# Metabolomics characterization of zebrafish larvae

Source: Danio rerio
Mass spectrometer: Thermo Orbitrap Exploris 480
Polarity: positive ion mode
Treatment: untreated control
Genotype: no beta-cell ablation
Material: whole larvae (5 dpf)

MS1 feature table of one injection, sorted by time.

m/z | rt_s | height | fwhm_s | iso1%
273.048 | 409 | 2.7e5 | 5 | -
416.261 | 409 | 9.2e4 | 5 | -
256.104 | 410 | 5.4e5 | 5 | 12
126.066 | 410 | 3.2e5 | 4 | -
211.069 | 410 | 1.5e5 | 4 | -
342.170 | 410 | 1.2e5 | 5 | -
366.187 | 410 | 1.2e5 | 5 | -
320.111 | 410 | 1.1e5 | 8 | -
267.095 | 410 | 9.8e4 | 4 | -
369.123 | 410 | 2.5e5 | 5 | -
189.087 | 410 | 2.3e5 | 3 | -
142.620 | 410 | 2.1e5 | 9 | -
450.106 | 410 | 1.6e5 | 6 | 19
290.135 | 410 | 1.4e5 | 9 | -
359.229 | 410 | 1.1e5 | 4 | -
198.104 | 410 | 1.0e5 | 5 | -
220.087 | 410 | 9.6e4 | 3 | -
87.044 | 411 | 7.2e5 | 2 | -
202.118 | 412 | 7.9e4 | 10 | -
275.160 | 413 | 6.2e5 | 5 | 14
284.233 | 413 | 4.4e5 | 10 | 16
233.150 | 413 | 1.1e5 | 12 | -
282.134 | 413 | 1.1e5 | 5 | -
242.075 | 413 | 8.2e4 | 6 | -
428.124 | 413 | 7.7e5 | 6 | 17
292.053 | 413 | 1.4e5 | 5 | -
147.115 | 413 | 1.2e5 | 4 | -
169.036 | 413 | 1.1e5 | 4 | -
286.086 | 413 | 1.1e5 | 3 | -
133.061 | 414 | 7.5e5 | 5 | -
202.180 | 414 | 6.7e5 | 5 | 12
149.080 | 414 | 5.5e5 | 5 | -
389.203 | 414 | 3.6e5 | 5 | 24
280.090 | 414 | 2.7e5 | 5 | -
241.082 | 414 | 2.1e5 | 5 | -
219.134 | 414 | 2.1e5 | 8 | -
347.117 | 414 | 1.4e5 | 7 | -
158.012 | 414 | 1.4e5 | 43 | -
413.142 | 414 | 1.2e5 | 5 | 22
180.102 | 414 | 8.8e4 | 6 | -
158.117 | 414 | 7.8e4 | 5 | -
189.123 | 415 | 4.2e5 | 10 | -
306.081 | 415 | 3.4e5 | 5 | 14
311.098 | 415 | 2.9e5 | 5 | -
288.112 | 415 | 1.8e5 | 5 | -
260.161 | 415 | 1.5e5 | 4 | -
186.112 | 415 | 1.1e5 | 5 | -
327.072 | 415 | 8.0e4 | 4 | -
203.139 | 415 | 4.3e5 | 11 | 11
140.002 | 415 | 3.9e5 | 47 | -
317.230 | 415 | 1.8e5 | 14 | -
322.055 | 415 | 1.2e5 | 4 | -
130.086 | 415 | 1.1e5 | 11 | -
305.108 | 415 | 1.0e5 | 4 | -
277.097 | 415 | 8.3e4 | 5 | -
475.276 | 416 | 3.4e5 | 5 | 26
224.092 | 416 | 2.9e5 | 7 | -
110.071 | 416 | 2.7e5 | 3 | -
142.035 | 416 | 2.6e5 | 47 | -
307.177 | 416 | 1.6e5 | 5 | -
894.481 | 416 | 1.1e5 | 3 | -
199.144 | 416 | 1.1e5 | 5 | -
120.066 | 416 | 1.0e5 | 4 | -
175.071 | 416 | 1.0e5 | 3 | -
199.059 | 416 | 9.4e4 | 3 | -
477.238 | 416 | 8.1e4 | 3 | -
138.116 | 416 | 7.8e4 | 11 | -
139.119 | 417 | 5.7e5 | 6 | -
119.082 | 417 | 3.9e5 | 4 | -
204.028 | 417 | 2.3e5 | 6 | -
353.119 | 417 | 2.0e5 | 4 | -
461.261 | 417 | 1.9e5 | 5 | -
167.070 | 417 | 1.9e5 | 6 | -
334.128 | 417 | 1.8e5 | 5 | -
151.075 | 417 | 1.7e5 | 3 | -
326.208 | 417 | 1.4e5 | 7 | -
158.129 | 417 | 1.4e5 | 12 | -
357.114 | 417 | 1.3e5 | 5 | -
168.102 | 417 | 1.1e5 | 3 | -
330.141 | 417 | 1.1e5 | 3 | -
176.074 | 417 | 1.1e5 | 7 | -
306.049 | 417 | 1.0e5 | 20 | -
203.086 | 417 | 8.2e4 | 17 | -
131.069 | 417 | 8.2e4 | 8 | -
177.078 | 417 | 7.8e5 | 6 | -
181.028 | 417 | 5.3e5 | 47 | -
224.125 | 417 | 1.8e5 | 3 | -
498.243 | 417 | 1.6e5 | 6 | -
385.183 | 417 | 1.4e5 | 3 | -
92.110 | 417 | 1.3e5 | 6 | -
374.229 | 417 | 1.2e5 | 13 | -
360.213 | 417 | 1.1e5 | 6 | -
175.062 | 417 | 8.8e4 | 5 | -
83.086 | 417 | 8.6e4 | 3 | -
431.250 | 418 | 7.6e5 | 5 | 15
276.071 | 418 | 5.7e5 | 7 | -
256.141 | 418 | 3.8e5 | 3 | -
363.153 | 418 | 2.4e5 | 4 | -
124.024 | 418 | 1.7e5 | 49 | -
316.162 | 418 | 1.6e5 | 3 | -
242.051 | 418 | 1.5e5 | 11 | -
292.044 | 418 | 1.5e5 | 6 | -
385.135 | 418 | 1.5e5 | 4 | -
95.061 | 418 | 1.3e5 | 5 | -
247.166 | 418 | 1.2e5 | 10 | -
351.151 | 418 | 1.1e5 | 3 | -
417.151 | 419 | 2.0e5 | 3 | -
163.133 | 419 | 2.0e5 | 71 | -
395.168 | 419 | 1.4e5 | 3 | -
503.192 | 419 | 1.3e5 | 5 | -
427.156 | 419 | 1.1e5 | 3 | -
538.251 | 419 | 1.1e5 | 3 | -
83.060 | 419 | 1.1e5 | 5 | -
378.136 | 419 | 9.8e4 | 5 | -
184.045 | 419 | 8.6e4 | 13 | -
280.078 | 419 | 3.9e5 | 6 | -
82.053 | 419 | 3.7e5 | 12 | -
216.081 | 419 | 2.4e5 | 4 | -
574.288 | 419 | 2.2e5 | 6 | -
244.093 | 419 | 2.0e5 | 5 | -
148.043 | 419 | 1.1e5 | 8 | -
437.189 | 420 | 5.5e5 | 4 | 17
278.065 | 420 | 4.7e5 | 5 | -
196.083 | 420 | 3.9e5 | 5 | -
210.062 | 420 | 2.7e5 | 7 | -
417.136 | 420 | 2.5e5 | 9 | 34
501.194 | 420 | 2.3e5 | 3 | -
194.067 | 420 | 2.2e5 | 7 | -
241.106 | 420 | 2.2e5 | 6 | -
459.158 | 420 | 1.4e5 | 3 | -
296.056 | 420 | 1.2e5 | 10 | -
151.058 | 420 | 1.1e5 | 3 | -
154.097 | 420 | 7.8e4 | 7 | -
282.076 | 420 | 7.8e4 | 6 | -
222.098 | 421 | 2.0e5 | 4 | -
335.218 | 421 | 1.5e5 | 3 | -
260.076 | 421 | 1.4e5 | 5 | -
166.054 | 421 | 1.2e5 | 11 | -
165.065 | 421 | 8.7e4 | 8 | -
156.072 | 421 | 7.2e5 | 6 | -
208.047 | 421 | 6.6e5 | 5 | -
247.058 | 421 | 3.9e5 | 5 | -
166.051 | 421 | 2.2e5 | 47 | -
199.079 | 421 | 1.3e5 | 5 | -
116.107 | 422 | 3.3e5 | 5 | -
203.086 | 422 | 1.1e5 | 5 | -
263.197 | 422 | 9.9e4 | 3 | -
253.078 | 422 | 8.3e4 | 5 | -
233.186 | 423 | 4.1e5 | 4 | -
151.058 | 423 | 1.4e5 | 5 | -
379.171 | 423 | 1.3e5 | 4 | -
102.055 | 423 | 1.2e5 | 7 | -
242.186 | 423 | 9.5e4 | 7 | -
169.093 | 423 | 9.2e4 | 5 | -
273.121 | 423 | 3.0e5 | 4 | -
450.133 | 423 | 2.3e5 | 6 | -
287.061 | 423 | 2.0e5 | 3 | -
249.181 | 423 | 1.4e5 | 3 | -
424.120 | 423 | 8.7e4 | 5 | -
102.128 | 423 | 7.9e4 | 3 | -
236.162 | 424 | 4.4e5 | 5 | -
153.055 | 424 | 3.2e5 | 7 | -
414.139 | 424 | 1.6e5 | 4 | -
199.001 | 424 | 1.4e5 | 44 | -
407.118 | 424 | 1.1e5 | 3 | -
149.060 | 425 | 3.5e5 | 7 | -
346.055 | 425 | 1.3e5 | 16 | -
200.077 | 425 | 1.2e5 | 7 | -
261.181 | 425 | 5.5e5 | 5 | -
295.129 | 425 | 4.7e5 | 5 | -
162.076 | 425 | 2.2e5 | 7 | -
329.182 | 425 | 1.6e5 | 5 | -
472.337 | 425 | 1.2e5 | 3 | -
296.084 | 426 | 4.0e5 | 4 | -
344.182 | 426 | 2.3e5 | 11 | -
385.133 | 426 | 1.7e5 | 7 | -
512.308 | 426 | 1.7e5 | 12 | -
401.131 | 426 | 1.3e5 | 3 | -
317.172 | 426 | 1.2e5 | 7 | -
177.055 | 426 | 1.0e5 | 5 | -
124.047 | 426 | 9.7e4 | 7 | -
457.266 | 426 | 9.0e4 | 6 | -
183.079 | 427 | 4.6e5 | 3 | -
264.072 | 427 | 2.1e5 | 6 | -
198.068 | 427 | 2.1e5 | 5 | -
352.103 | 427 | 1.4e5 | 9 | -
436.186 | 427 | 1.3e5 | 5 | -
107.049 | 427 | 1.1e5 | 3 | -
361.140 | 427 | 2.8e5 | 5 | -
360.213 | 427 | 1.1e5 | 8 | -
166.054 | 427 | 8.5e4 | 11 | -
119.049 | 428 | 7.9e5 | 6 | 12
110.071 | 428 | 7.6e5 | 5 | -
839.187 | 428 | 5.1e5 | 4 | -
192.109 | 428 | 4.0e5 | 7 | -
262.165 | 429 | 7.3e5 | 5 | 12
72.081 | 429 | 7.3e5 | 2 | -
150.113 | 429 | 2.6e5 | 4 | -
329.065 | 429 | 1.1e5 | 4 | -
200.197 | 429 | 1.1e5 | 5 | -
155.154 | 429 | 9.9e4 | 11 | -
89.107 | 429 | 9.1e4 | 5 | -
193.072 | 429 | 8.6e4 | 5 | -
148.097 | 429 | 8.0e5 | 7 | 11
107.049 | 429 | 1.9e5 | 3 | -
206.081 | 429 | 1.3e5 | 5 | -
94.045 | 429 | 1.3e5 | 11 | -
300.108 | 429 | 1.2e5 | 9 | -
95.049 | 429 | 1.2e5 | 5 | -
90.091 | 429 | 9.9e4 | 18 | -
557.126 | 430 | 6.4e5 | 4 | 26
141.066 | 430 | 5.8e5 | 11 | -
148.004 | 430 | 4.0e5 | 6 | -
167.048 | 430 | 2.7e5 | 49 | -
334.140 | 430 | 2.6e5 | 5 | -
174.113 | 430 | 2.2e5 | 5 | -
223.108 | 430 | 1.9e5 | 7 | -
807.154 | 430 | 1.9e5 | 4 | -
387.036 | 430 | 1.7e5 | 3 | -
388.034 | 430 | 1.0e5 | 3 | -
682.141 | 431 | 4.0e5 | 4 | 21
158.154 | 431 | 2.7e5 | 5 | -
523.049 | 431 | 2.0e5 | 5 | -
822.229 | 431 | 1.9e5 | 3 | -
420.180 | 431 | 1.9e5 | 4 | -
332.182 | 431 | 1.8e5 | 7 | -
243.134 | 431 | 1.8e5 | 3 | -
501.066 | 431 | 1.7e5 | 3 | -
376.051 | 431 | 1.6e5 | 3 | -
398.034 | 431 | 1.6e5 | 5 | -
91.054 | 431 | 1.5e5 | 7 | -
241.102 | 431 | 1.5e5 | 6 | -
253.118 | 431 | 1.4e5 | 4 | -
277.103 | 431 | 1.2e5 | 3 | -
163.978 | 431 | 1.2e5 | 4 | -
252.109 | 431 | 9.7e4 | 11 | -
249.115 | 431 | 6.6e5 | 4 | -
795.170 | 431 | 5.4e5 | 5 | -
281.113 | 431 | 4.3e5 | 5 | -
260.160 | 431 | 3.3e5 | 6 | -
358.136 | 431 | 2.7e5 | 4 | -
564.231 | 431 | 2.2e5 | 4 | -
205.071 | 431 | 2.2e5 | 7 | -
773.077 | 431 | 2.1e5 | 5 | -
205.120 | 431 | 2.0e5 | 4 | -
794.166 | 431 | 1.9e5 | 5 | -
552.106 | 431 | 1.8e5 | 3 | -
316.187 | 431 | 1.4e5 | 6 | -
493.131 | 431 | 1.2e5 | 2 | -
295.165 | 431 | 1.2e5 | 7 | -
786.165 | 431 | 9.0e4 | 4 | -
479.214 | 431 | 8.0e4 | 3 | -
398.019 | 431 | 7.9e4 | 4 | -
108.011 | 431 | 7.9e4 | 5 | -
378.134 | 432 | 4.4e5 | 4 | -
176.055 | 432 | 4.4e5 | 4 | -
122.093 | 432 | 3.2e5 | 5 | -
76.088 | 432 | 3.1e5 | 5 | -
555.824 | 432 | 2.9e5 | 4 | 54
273.145 | 432 | 2.9e5 | 5 | -
123.103 | 432 | 1.9e5 | 5 | -
391.158 | 432 | 1.6e5 | 3 | -
152.057 | 432 | 1.5e5 | 22 | -
233.077 | 432 | 1.5e5 | 3 | -
302.211 | 432 | 1.5e5 | 10 | -
288.075 | 432 | 1.5e5 | 5 | -
127.021 | 432 | 1.4e5 | 4 | -
198.038 | 432 | 1.4e5 | 5 | -
335.092 | 432 | 1.4e5 | 8 | -
257.056 | 432 | 1.0e5 | 7 | -
223.053 | 432 | 9.5e4 | 10 | -
360.140 | 432 | 8.2e4 | 3 | -
475.240 | 433 | 6.1e5 | 4 | 26
374.131 | 433 | 4.1e5 | 3 | -
319.100 | 433 | 3.9e5 | 4 | -
161.136 | 433 | 3.9e5 | 7 | -
156.032 | 433 | 2.5e5 | 5 | -
263.087 | 433 | 2.4e5 | 4 | -
301.089 | 433 | 2.4e5 | 4 | -
384.115 | 433 | 2.2e5 | 3 | -
183.061 | 433 | 2.1e5 | 49 | -
279.156 | 433 | 1.7e5 | 6 | -
304.114 | 433 | 1.5e5 | 4 | -
85.029 | 433 | 1.2e5 | 3 | -
252.073 | 433 | 1.2e5 | 3 | -
407.118 | 433 | 1.0e5 | 5 | -
306.075 | 433 | 1.0e5 | 3 | -
199.044 | 433 | 5.6e5 | 5 | -
134.056 | 433 | 5.1e5 | 5 | -
206.066 | 433 | 3.3e5 | 5 | -
302.121 | 433 | 2.3e5 | 3 | -
215.018 | 433 | 2.0e5 | 3 | -
457.112 | 433 | 1.5e5 | 5 | -
360.126 | 433 | 1.4e5 | 4 | -
327.130 | 433 | 1.3e5 | 3 | -
478.157 | 433 | 1.1e5 | 5 | -
359.124 | 433 | 1.0e5 | 9 | -
146.064 | 433 | 1.0e5 | 7 | -
463.216 | 433 | 8.8e4 | 3 | -
184.045 | 433 | 8.2e4 | 7 | -
452.286 | 433 | 7.9e4 | 3 | -
389.203 | 433 | 7.8e4 | 7 | -
241.086 | 433 | 7.8e4 | 4 | -
347.094 | 434 | 7.7e5 | 4 | -
364.129 | 434 | 7.2e5 | 4 | -
458.225 | 434 | 7.0e5 | 4 | 14
70.065 | 434 | 6.6e5 | 3 | -
311.124 | 434 | 5.4e5 | 4 | 16
378.205 | 434 | 4.2e5 | 3 | -
175.108 | 434 | 3.6e5 | 6 | -
229.106 | 434 | 3.6e5 | 7 | -
788.367 | 434 | 3.1e5 | 4 | 47
555.278 | 434 | 2.5e5 | 5 | -
530.246 | 434 | 2.2e5 | 3 | -
802.383 | 434 | 2.1e5 | 4 | 42
197.078 | 434 | 1.9e5 | 4 | -
363.126 | 434 | 1.7e5 | 4 | -
346.198 | 434 | 1.5e5 | 4 | -
677.338 | 434 | 1.4e5 | 3 | -
377.242 | 434 | 1.3e5 | 8 | -
343.160 | 434 | 1.3e5 | 4 | -
501.229 | 434 | 1.2e5 | 4 | -
304.010 | 434 | 1.2e5 | 5 | -
117.029 | 434 | 1.2e5 | 4 | -
346.090 | 434 | 1.2e5 | 5 | -
702.165 | 434 | 1.2e5 | 3 | -
549.318 | 434 | 1.1e5 | 3 | -
178.059 | 434 | 1.0e5 | 4 | -
387.115 | 434 | 9.9e4 | 3 | -
435.607 | 434 | 8.3e4 | 3 | -
288.142 | 435 | 7.3e5 | 4 | -
679.345 | 435 | 6.7e5 | 4 | -
138.055 | 435 | 4.5e5 | 5 | -
305.098 | 435 | 4.1e5 | 3 | -
461.224 | 435 | 3.9e5 | 4 | -
213.123 | 435 | 3.7e5 | 5 | -
390.187 | 435 | 3.6e5 | 3 | -
678.342 | 435 | 3.2e5 | 4 | -
703.169 | 435 | 2.6e5 | 3 | -
318.166 | 435 | 2.6e5 | 7 | -
473.224 | 435 | 2.5e5 | 4 | 27
372.151 | 435 | 1.9e5 | 3 | -
279.101 | 435 | 1.7e5 | 5 | -
546.277 | 435 | 1.7e5 | 4 | -
292.125 | 435 | 1.6e5 | 3 | -
523.164 | 435 | 1.3e5 | 4 | -
376.172 | 435 | 1.3e5 | 5 | -
604.283 | 435 | 1.2e5 | 3 | -
557.151 | 435 | 1.1e5 | 5 | -
287.138 | 435 | 1.1e5 | 3 | -
401.061 | 435 | 1.1e5 | 3 | -
377.202 | 435 | 1.1e5 | 4 | -
303.133 | 435 | 8.2e4 | 3 | -
362.085 | 435 | 6.4e5 | 4 | -
121.081 | 435 | 4.3e5 | 5 | -
358.197 | 435 | 4.3e5 | 7 | 15
304.137 | 435 | 4.2e5 | 4 | -
551.245 | 435 | 3.9e5 | 3 | -
310.113 | 435 | 3.7e5 | 4 | -
556.261 | 435 | 3.7e5 | 5 | 25
274.176 | 435 | 3.6e5 | 4 | -
587.267 | 435 | 2.7e5 | 4 | 24
187.108 | 435 | 2.4e5 | 5 | -
75.076 | 435 | 2.1e5 | 6 | -
274.092 | 435 | 2.0e5 | 4 | -
550.241 | 435 | 1.7e5 | 3 | -
842.426 | 435 | 1.7e5 | 4 | 42
725.169 | 435 | 1.4e5 | 3 | -
290.124 | 435 | 1.4e5 | 9 | -
215.103 | 435 | 1.2e5 | 4 | -
429.234 | 435 | 1.0e5 | 5 | -
292.103 | 435 | 9.9e4 | 5 | -
789.162 | 435 | 9.4e4 | 3 | -
333.116 | 435 | 8.6e4 | 3 | -
462.221 | 435 | 8.3e4 | 4 | -
447.209 | 435 | 8.1e4 | 4 | -
273.172 | 435 | 8.0e4 | 3 | -
361.208 | 435 | 7.9e4 | 4 | -
346.111 | 435 | 7.8e4 | 5 | -
628.137 | 436 | 7.6e5 | 3 | -
186.076 | 436 | 6.6e5 | 4 | 10
625.115 | 436 | 4.6e5 | 3 | 21
383.122 | 436 | 3.4e5 | 4 | -
362.193 | 436 | 3.4e5 | 4 | -
190.107 | 436 | 3.2e5 | 4 | -
393.137 | 436 | 2.7e5 | 5 | -
336.135 | 436 | 2.6e5 | 4 | -
213.111 | 436 | 2.3e5 | 5 | -
394.140 | 436 | 2.3e5 | 5 | -
398.142 | 436 | 1.9e5 | 4 | -
117.068 | 436 | 1.8e5 | 5 | -
195.100 | 436 | 1.7e5 | 4 | -
343.198 | 436 | 1.7e5 | 7 | -
723.152 | 436 | 1.6e5 | 3 | -
630.072 | 436 | 1.4e5 | 3 | -
134.118 | 436 | 1.4e5 | 6 | -
302.171 | 436 | 1.3e5 | 4 | -
146.075 | 436 | 1.1e5 | 3 | -
210.062 | 436 | 1.0e5 | 3 | -
590.267 | 436 | 1.0e5 | 3 | -
